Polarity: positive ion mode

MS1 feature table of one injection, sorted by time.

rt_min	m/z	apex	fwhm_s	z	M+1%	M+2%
17.88	488.729	1.7e1	3	-	-	-
17.88	174.954	6.4e1	5	-	-	-
17.88	133.928	5.7e1	4	-	-	-
17.88	253.905	4.2e1	5	-	-	-
17.88	313.815	3.3e1	4	-	-	-
17.88	212.877	1.4e1	4	-	-	-
17.88	498.678	1.2e1	4	-	-	-
17.88	560.666	1.2e1	4	-	-	-
17.89	410.748	2.0e1	3	-	-	-
17.89	109.018	1.7e1	4	-	-	-
17.89	596.631	1.1e1	4	-	-	-
17.90	160.955	3.2e1	3	-	-	-
17.90	153.951	3.2e1	5	-	-	-
17.90	109.022	1.9e1	11	-	-	-
17.90	356.799	1.3e1	4	-	-	-
17.91	129.955	3.2e1	7	-	-	-
17.91	421.786	2.5e1	3	-	-	-
17.91	180.984	1.9e1	6	-	-	-
17.91	102.010	1.1e1	4	-	-	-
17.92	112.958	6.3e1	17	-	-	-
17.92	149.952	5.8e1	12	-	-	-
17.92	370.831	3.1e1	5	-	-	-
17.92	409.779	1.6e1	4	-	-	-
17.93	287.885	7.0e1	3	-	-	-
17.93	246.862	6.7e1	7	-	-	-
17.93	262.861	3.8e1	3	-	-	-
17.93	263.861	3.4e1	3	-	-	-
17.93	363.791	3.4e1	4	-	-	-
17.93	122.960	1.3e1	5	-	-	-
17.93	195.989	1.1e1	6	-	-	-
17.94	304.884	4.4e1	5	-	-	-
17.96	503.749	2.7e1	3	-	-	-
17.96	309.847	2.5e1	3	-	-	-
17.96	163.995	1.8e1	4	-	-	-
17.96	745.562	1.2e1	4	-	-	-
17.97	144.982	4.8e1	5	-	-	-
17.97	223.909	3.3e1	10	-	-	-
17.97	195.918	2.5e1	9	-	-	-
17.97	502.746	2.4e1	5	-	-	-
17.97	152.993	1.7e1	6	-	-	-
17.97	136.458	1.7e1	13	-	-	-
17.97	191.926	1.6e1	4	-	-	-
17.97	105.952	1.4e1	6	-	-	-
17.97	609.640	1.4e1	5	-	-	-
17.97	322.347	1.4e1	3	-	-	-
17.97	574.668	1.2e1	3	-	-	-
17.97	564.656	1.1e1	5	-	-	-
17.98	338.841	5.9e1	21	-	-	-
17.98	303.882	3.7e1	8	-	-	-
17.98	236.947	3.6e1	11	-	-	-
17.98	146.978	3.1e1	5	-	-	-
17.98	455.780	2.6e1	4	-	-	-
17.98	174.949	1.9e1	3	-	-	-
17.98	201.000	1.7e1	5	-	-	-
17.98	225.898	1.6e1	3	-	-	-
17.98	301.842	1.6e1	4	-	-	-
17.98	576.672	1.5e1	6	-	-	-
17.98	203.397	1.4e1	4	-	-	-
17.99	110.518	4.0e1	15	-	-	-
17.99	249.389	2.8e1	8	-	-	-
17.99	126.964	2.3e1	10	-	-	-
17.99	144.933	1.7e1	6	-	-	-
17.99	246.407	1.4e1	6	-	-	-
17.99	505.732	1.0e1	6	-	-	-
17.99	210.921	6.1e1	6	-	-	-
17.99	185.959	6.0e1	10	-	-	-
17.99	249.383	2.8e1	7	-	-	-
17.99	133.969	2.7e1	4	-	-	-
17.99	408.775	2.4e1	4	-	-	-
17.99	607.648	2.2e1	6	-	-	-
17.99	484.786	2.1e1	4	-	-	-
17.99	173.949	1.7e1	7	-	-	-
17.99	291.842	1.6e1	5	-	-	-
18.00	490.724	2.4e1	9	-	-	-
18.00	241.384	1.9e1	9	-	-	-
18.00	492.719	1.5e1	4	-	-	-
18.00	122.967	1.0e1	4	-	-	-
18.01	414.745	5.9e1	8	-	-	-
18.01	125.469	2.5e1	9	-	-	-
18.02	310.844	6.9e1	12	-	-	-
18.02	133.973	2.8e1	12	-	-	-
18.02	134.475	2.2e1	9	-	-	-
18.02	416.751	1.9e1	6	-	-	-
18.03	305.866	6.4e1	9	-	-	-
18.03	310.848	6.3e1	6	-	-	-
18.03	332.873	2.4e1	5	-	-	-
18.03	235.951	1.8e1	4	-	-	-
18.03	500.745	1.5e1	4	-	-	-
18.03	459.742	1.4e1	5	-	-	-
18.03	466.705	1.2e1	6	-	-	-
18.05	410.774	4.0e1	5	-	-	-
18.05	241.882	3.0e1	6	-	-	-
18.05	276.889	2.6e1	4	-	-	-
18.05	537.704	2.1e1	9	-	-	-
18.05	140.995	1.4e1	5	-	-	-
18.05	209.916	1.1e1	4	-	-	-
18.05	144.982	2.9e1	6	-	-	-
18.05	166.448	1.4e1	7	-	-	-
18.05	151.950	1.4e1	6	-	-	-
18.05	140.999	1.1e1	11	-	-	-
18.05	462.718	1.1e1	4	-	-	-
18.06	156.966	2.8e1	3	-	-	-
18.06	439.770	1.3e1	5	-	-	-
18.06	475.737	1.1e1	7	-	-	-
18.07	165.446	5.9e1	14	-	-	-
18.07	339.830	1.3e1	4	-	-	-
18.08	293.844	7.1e1	12	-	-	-
18.08	153.939	1.7e1	5	-	-	-
18.08	382.768	1.1e1	5	-	-	-
18.09	143.958	5.1e1	13	-	-	-
18.09	386.832	4.0e1	4	-	-	-
18.09	263.861	3.0e1	6	-	-	-
18.09	244.867	1.5e1	4	-	-	-
18.10	256.888	2.1e1	6	-	-	-
18.10	230.881	1.7e1	3	-	-	-
18.10	453.777	1.3e1	3	-	-	-
18.10	139.964	6.9e1	24	-	-	-
18.10	363.788	2.9e1	5	-	-	-
18.10	605.643	1.1e1	5	-	-	-
18.10	308.847	1.0e1	5	-	-	-
18.12	276.895	2.2e1	8	-	-	-
18.12	129.951	1.2e1	9	-	-	-
18.13	287.885	6.1e1	6	-	-	-
18.14	153.938	1.7e1	5	-	-	-
18.14	235.945	1.6e1	3	-	-	-
18.15	194.918	1.1e1	7	-	-	-
18.15	195.920	2.1e1	5	-	-	-
18.16	236.945	1.7e1	5	-	-	-
18.17	338.833	4.5e1	4	-	-	-
18.17	125.965	1.1e1	3	-	-	-
18.18	256.881	1.9e1	2	-	-	-
18.18	415.764	1.3e1	5	-	-	-
18.20	263.865	2.9e1	5	-	-	-
18.21	156.968	2.1e1	4	-	-	-
18.21	137.963	1.0e1	5	-	-	-
18.21	211.929	1.0e1	7	-	-	-
18.21	126.964	1.4e1	6	-	-	-
18.22	247.862	1.5e1	7	-	-	-
18.23	259.885	2.5e1	5	-	-	-
18.26	287.883	2.9e1	8	-	-	-
18.26	303.876	1.5e1	3	-	-	-
18.27	183.989	1.1e1	4	-	-	-
18.28	143.960	4.1e1	3	-	-	-
18.28	153.943	1.6e1	9	-	-	-
18.30	193.921	5.2e1	7	-	-	-
18.30	140.960	1.7e1	4	-	-	-
18.30	125.963	1.0e1	2	-	-	-
18.31	276.893	2.3e1	9	-	-	-
18.31	263.866	2.1e1	4	-	-	-
18.31	135.941	1.0e1	4	-	-	-
18.32	115.966	3.0e1	8	-	-	-
18.32	117.932	1.7e1	5	-	-	-
18.32	156.968	1.6e1	3	-	-	-
18.34	146.933	1.4e1	4	-	-	-
18.35	135.946	1.6e1	10	-	-	-
18.35	103.959	1.0e1	4	-	-	-
18.37	118.943	4.1e1	9	-	-	-
18.37	414.742	3.0e1	5	-	-	-
18.38	114.968	3.0e1	9	-	-	-
18.40	159.966	5.0e1	5	-	-	-
18.40	182.981	3.9e1	3	-	-	-
18.40	263.862	2.3e1	9	-	-	-
18.40	241.886	1.7e1	7	-	-	-
18.41	338.840	3.2e1	3	-	-	-
18.42	246.862	4.0e1	5	-	-	-
18.42	143.958	3.8e1	8	-	-	-
18.45	258.881	5.2e1	3	-	-	-
18.46	112.956	1.8e1	3	-	-	-
18.46	293.844	1.4e1	6	-	-	-
18.46	140.958	1.1e1	7	-	-	-
18.47	163.937	1.7e1	5	-	-	-
18.48	159.967	3.8e1	12	-	-	-
18.48	107.951	1.9e1	12	-	-	-
18.49	408.787	1.5e1	4	-	-	-
18.50	146.938	2.2e1	7	-	-	-
18.51	145.934	4.9e1	6	-	-	-
18.51	149.954	1.2e1	4	-	-	-
18.51	236.937	1.1e1	8	-	-	-
18.51	115.984	1.0e1	5	-	-	-
18.52	135.945	2.7e1	8	-	-	-
18.52	414.747	1.6e1	9	-	-	-
18.53	139.963	3.1e1	9	-	-	-
18.54	128.952	5.6e1	10	-	-	-
18.55	146.936	2.3e1	7	-	-	-
18.55	293.853	1.0e1	8	-	-	-
18.56	143.957	3.2e1	3	-	-	-
18.56	246.864	2.1e1	3	-	-	-
18.58	154.977	1.7e1	4	-	-	-
18.59	263.865	2.1e1	4	-	-	-
18.59	128.948	4.8e1	7	-	-	-
18.59	163.936	1.2e1	5	-	-	-
18.61	139.960	3.4e1	4	-	-	-
18.61	143.962	3.1e1	5	-	-	-
18.62	241.891	1.1e1	3	-	-	-
18.64	154.973	1.1e1	4	-	-	-
18.65	135.944	3.5e1	13	-	-	-
18.65	142.958	3.1e1	5	-	-	-
18.65	100.930	2.4e1	4	-	-	-
18.66	111.969	1.2e1	7	-	-	-
18.67	186.958	3.5e1	16	-	-	-
